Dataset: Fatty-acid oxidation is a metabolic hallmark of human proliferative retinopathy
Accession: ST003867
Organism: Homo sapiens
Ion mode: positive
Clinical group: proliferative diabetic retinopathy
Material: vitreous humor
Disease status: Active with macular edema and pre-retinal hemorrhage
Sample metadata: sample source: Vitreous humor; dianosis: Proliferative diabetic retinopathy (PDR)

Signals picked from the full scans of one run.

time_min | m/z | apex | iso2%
14.00 | 198.185 | 2.8e6 | -
14.03 | 74.096 | 2.9e6 | -
14.06 | 141.959 | 1.7e6 | -
14.14 | 74.096 | 3.1e6 | -
14.16 | 158.027 | 3.5e6 | -
14.17 | 141.959 | 1.8e6 | -
14.26 | 74.096 | 2.9e6 | -
14.30 | 74.096 | 3.0e6 | -
14.30 | 215.093 | 1.7e6 | -
14.34 | 158.027 | 3.5e6 | -
14.37 | 74.096 | 3.1e6 | -
14.41 | 141.959 | 1.8e6 | -
14.43 | 141.959 | 1.9e6 | -
14.50 | 74.096 | 2.9e6 | -
14.51 | 141.959 | 1.9e6 | -
14.66 | 74.096 | 3.0e6 | -
14.76 | 74.096 | 2.8e6 | -
14.82 | 141.959 | 2.0e6 | -
14.83 | 158.027 | 3.7e6 | -
14.83 | 74.096 | 3.1e6 | -
14.84 | 141.959 | 2.0e6 | -
14.85 | 158.027 | 3.5e6 | -
14.85 | 74.096 | 2.9e6 | -
14.90 | 74.096 | 2.7e6 | -
14.97 | 74.096 | 2.9e6 | -
14.97 | 141.959 | 1.8e6 | -
14.99 | 158.027 | 3.7e6 | -
14.99 | 141.959 | 2.0e6 | -
15.05 | 74.096 | 3.1e6 | -
15.16 | 158.027 | 3.4e6 | -
15.21 | 158.027 | 3.2e6 | -
15.35 | 74.096 | 2.9e6 | -
15.37 | 74.096 | 3.0e6 | -
15.38 | 158.027 | 3.4e6 | -
15.40 | 74.096 | 2.9e6 | -
15.43 | 74.096 | 2.9e6 | -
15.45 | 74.096 | 2.8e6 | -
15.48 | 74.096 | 2.8e6 | -
15.49 | 158.027 | 3.3e6 | -
15.50 | 74.096 | 2.9e6 | -
15.53 | 141.959 | 2.1e6 | -
15.67 | 74.096 | 2.9e6 | -
15.69 | 158.027 | 3.6e6 | -
15.73 | 141.959 | 2.1e6 | -
15.81 | 182.985 | 2.2e6 | -
15.85 | 74.096 | 3.0e6 | -
15.87 | 74.096 | 2.8e6 | -
15.89 | 141.959 | 1.9e6 | -
15.90 | 74.096 | 2.9e6 | -
15.96 | 74.096 | 2.9e6 | -
